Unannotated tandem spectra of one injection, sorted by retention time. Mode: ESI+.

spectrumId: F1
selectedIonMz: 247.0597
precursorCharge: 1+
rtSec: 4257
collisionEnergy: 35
x: [217.0900, 232.0157]
intensity: [3, 100]

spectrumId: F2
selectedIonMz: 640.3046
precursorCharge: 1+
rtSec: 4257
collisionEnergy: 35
x: [218.1849, 405.2343, 423.2933]
intensity: [2, 100, 3]

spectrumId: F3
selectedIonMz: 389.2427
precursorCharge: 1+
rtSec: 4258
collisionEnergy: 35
x: [114.0611, 129.9820, 142.0424, 158.9874, 184.0884, 372.2482]
intensity: [3, 25, 17, 100, 27, 12]

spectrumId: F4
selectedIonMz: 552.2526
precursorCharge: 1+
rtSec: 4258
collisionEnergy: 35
x: [372.3006, 405.2829, 423.0729, 477.3967, 534.3428]
intensity: [3, 100, 8, 13, 7]

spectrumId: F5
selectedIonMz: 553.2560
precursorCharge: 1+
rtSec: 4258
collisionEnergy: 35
x: [181.1110, 372.2743, 405.3217, 406.3043, 423.1806, 424.2138, 477.2941, 478.3431, 534.3593, 535.3443]
intensity: [3, 4, 100, 54, 12, 4, 14, 9, 11, 6]

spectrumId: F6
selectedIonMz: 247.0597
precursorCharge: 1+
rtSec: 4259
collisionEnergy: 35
x: [217.0432, 232.0141]
intensity: [3, 100]

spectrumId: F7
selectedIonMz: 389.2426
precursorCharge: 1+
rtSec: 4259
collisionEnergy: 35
x: [113.9453, 130.0575, 141.9633, 158.9873, 184.0481, 372.0790]
intensity: [5, 23, 17, 100, 31, 16]

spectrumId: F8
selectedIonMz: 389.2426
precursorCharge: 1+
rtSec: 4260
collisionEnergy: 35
x: [114.0570, 129.9824, 141.9793, 159.0068, 159.9998, 183.9825, 185.0898, 372.1347, 373.3026]
intensity: [4, 23, 14, 100, 8, 26, 3, 17, 4]

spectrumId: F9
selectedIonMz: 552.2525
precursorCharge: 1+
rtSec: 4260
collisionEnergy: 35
x: [372.3063, 405.3044, 406.3102, 423.1190, 424.2682, 477.2835, 478.3871, 534.3405, 535.3659]
intensity: [4, 100, 38, 11, 3, 14, 7, 8, 5]

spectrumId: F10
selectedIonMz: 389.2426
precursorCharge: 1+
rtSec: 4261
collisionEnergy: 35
x: [113.9683, 130.0130, 141.9559, 158.9978, 183.9857, 372.1509]
intensity: [4, 27, 19, 100, 33, 15]

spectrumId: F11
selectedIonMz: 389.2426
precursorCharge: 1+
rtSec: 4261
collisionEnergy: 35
x: [114.0026, 129.9256, 141.9644, 159.0165, 160.0871, 183.9834, 185.0675, 372.1939, 373.2275]
intensity: [3, 24, 16, 100, 9, 26, 3, 13, 4]

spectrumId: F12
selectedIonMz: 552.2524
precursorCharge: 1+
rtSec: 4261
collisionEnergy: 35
x: [180.9875, 372.3454, 405.3057, 406.2931, 423.1637, 424.2595, 477.2485, 478.4163, 534.3821, 535.3904]
intensity: [2, 3, 100, 49, 11, 4, 11, 9, 9, 5]

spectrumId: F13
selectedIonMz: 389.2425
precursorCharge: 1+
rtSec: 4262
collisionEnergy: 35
x: [113.9545, 129.9708, 142.0719, 158.9904, 184.1081, 372.1333]
intensity: [4, 26, 14, 100, 29, 14]

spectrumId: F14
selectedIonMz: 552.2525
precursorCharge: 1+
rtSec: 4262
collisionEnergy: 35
x: [372.4250, 405.2496, 423.2744, 477.2717, 534.3836]
intensity: [3, 100, 7, 15, 6]

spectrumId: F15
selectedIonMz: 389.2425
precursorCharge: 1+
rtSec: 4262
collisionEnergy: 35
x: [114.0848, 129.9584, 141.9734, 158.9939, 160.0762, 183.9810, 185.0784, 372.2417, 373.1596]
intensity: [4, 24, 16, 100, 10, 28, 4, 12, 5]

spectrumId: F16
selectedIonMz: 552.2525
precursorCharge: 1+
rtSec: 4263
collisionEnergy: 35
x: [181.1126, 372.3358, 405.3061, 406.2946, 423.1345, 424.2638, 477.2614, 478.3513, 534.3358, 535.3734]
intensity: [2, 3, 100, 47, 11, 5, 11, 7, 8, 4]

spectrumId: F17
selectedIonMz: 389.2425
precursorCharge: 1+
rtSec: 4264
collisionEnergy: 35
x: [114.0376, 129.9752, 142.0577, 159.0567, 184.0886, 371.6561, 372.3531]
intensity: [3, 27, 16, 100, 31, 5, 10]

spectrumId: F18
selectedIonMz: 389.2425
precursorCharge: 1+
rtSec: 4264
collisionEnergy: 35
x: [113.9453, 129.9952, 131.0269, 141.9872, 143.0213, 158.9948, 160.0108, 184.0333, 185.0905, 372.2828, 373.1868]
intensity: [5, 26, 5, 16, 3, 100, 24, 27, 9, 9, 10]

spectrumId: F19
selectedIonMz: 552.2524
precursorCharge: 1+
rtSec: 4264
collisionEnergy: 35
x: [405.2704, 423.0981, 477.2582, 534.3349]
intensity: [100, 9, 12, 6]

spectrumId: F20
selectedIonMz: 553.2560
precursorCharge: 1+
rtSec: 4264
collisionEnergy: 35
x: [372.3281, 405.3118, 406.3027, 423.1052, 424.1947, 477.2852, 478.3768, 534.3371, 535.3172]
intensity: [2, 100, 32, 11, 3, 12, 5, 7, 3]

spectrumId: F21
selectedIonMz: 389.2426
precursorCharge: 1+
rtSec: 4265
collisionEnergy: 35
x: [114.0400, 129.9776, 141.9403, 159.0582, 184.0699, 372.0913]
intensity: [4, 26, 14, 100, 31, 13]

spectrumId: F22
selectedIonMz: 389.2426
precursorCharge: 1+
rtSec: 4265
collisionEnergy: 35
x: [113.9791, 129.9490, 131.0889, 142.0126, 158.9822, 159.9944, 184.0398, 185.0637, 372.1079, 373.1667]
intensity: [4, 25, 3, 15, 100, 11, 28, 5, 15, 4]

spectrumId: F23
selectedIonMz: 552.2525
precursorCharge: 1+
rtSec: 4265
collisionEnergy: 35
x: [372.3652, 405.2921, 423.1318, 477.3929, 534.3058]
intensity: [2, 100, 8, 10, 5]

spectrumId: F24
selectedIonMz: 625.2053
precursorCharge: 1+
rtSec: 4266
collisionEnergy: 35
x: [299.3168, 309.3696, 351.1248, 367.2842, 391.2363, 398.3778, 403.4609, 404.4142, 457.3657, 477.3048, 478.3024, 487.3035, 495.1700, 550.5508, 551.9016, 560.5715, 569.3724, 579.4663, 593.4284, 606.5571, 607.3170, 609.1508]
intensity: [6, 6, 15, 7, 5, 6, 7, 6, 6, 100, 28, 32, 8, 7, 7, 10, 6, 7, 11, 31, 58, 12]

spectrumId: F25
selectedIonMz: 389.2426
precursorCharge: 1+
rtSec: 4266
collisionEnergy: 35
x: [113.9110, 129.9504, 141.9885, 159.0093, 184.0953, 372.2445]
intensity: [3, 25, 16, 100, 28, 11]

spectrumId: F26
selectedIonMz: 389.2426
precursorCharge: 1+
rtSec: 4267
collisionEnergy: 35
x: [113.8624, 129.9915, 131.0653, 141.9613, 143.0565, 158.9977, 160.0786, 184.0154, 185.0257, 372.1204, 373.1971]
intensity: [4, 26, 3, 17, 3, 100, 19, 26, 6, 11, 8]

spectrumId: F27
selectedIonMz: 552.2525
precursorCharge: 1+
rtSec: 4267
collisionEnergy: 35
x: [405.2947, 423.2811, 477.3788, 534.2795]
intensity: [100, 7, 12, 5]

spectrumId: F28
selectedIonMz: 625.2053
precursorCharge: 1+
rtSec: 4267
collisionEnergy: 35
x: [381.9376, 439.3376, 443.1979, 457.4352, 470.6622, 476.7491, 477.4362, 478.4189, 487.1180, 495.1860, 495.9391, 501.1472, 503.6567, 535.3172, 551.3395, 588.3688, 589.3518, 593.3671, 596.3970, 603.5040, 606.4541, 607.2946]
intensity: [9, 6, 10, 8, 7, 10, 89, 28, 14, 12, 6, 9, 7, 7, 9, 6, 7, 7, 5, 7, 21, 100]

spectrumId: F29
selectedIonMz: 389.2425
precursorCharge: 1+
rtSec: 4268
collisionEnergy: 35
x: [114.0040, 129.9902, 141.9936, 158.9926, 184.0185, 372.1231]
intensity: [4, 27, 16, 100, 29, 15]

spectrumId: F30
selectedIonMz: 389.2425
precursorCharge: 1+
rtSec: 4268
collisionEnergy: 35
x: [114.0626, 129.9691, 141.9725, 159.0190, 160.0868, 183.9963, 185.1169, 372.1349, 373.2085]
intensity: [3, 23, 15, 100, 8, 25, 3, 14, 4]

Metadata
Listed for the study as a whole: Petroselinum crispum, blank sample
MS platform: LTQ-FT (Thermo Fisher Scientific)
Run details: treatment: cultivation shelf grown, 34S labeled; cultivar: Paramount; tissue: root
Data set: LC-MS analysis of parsley
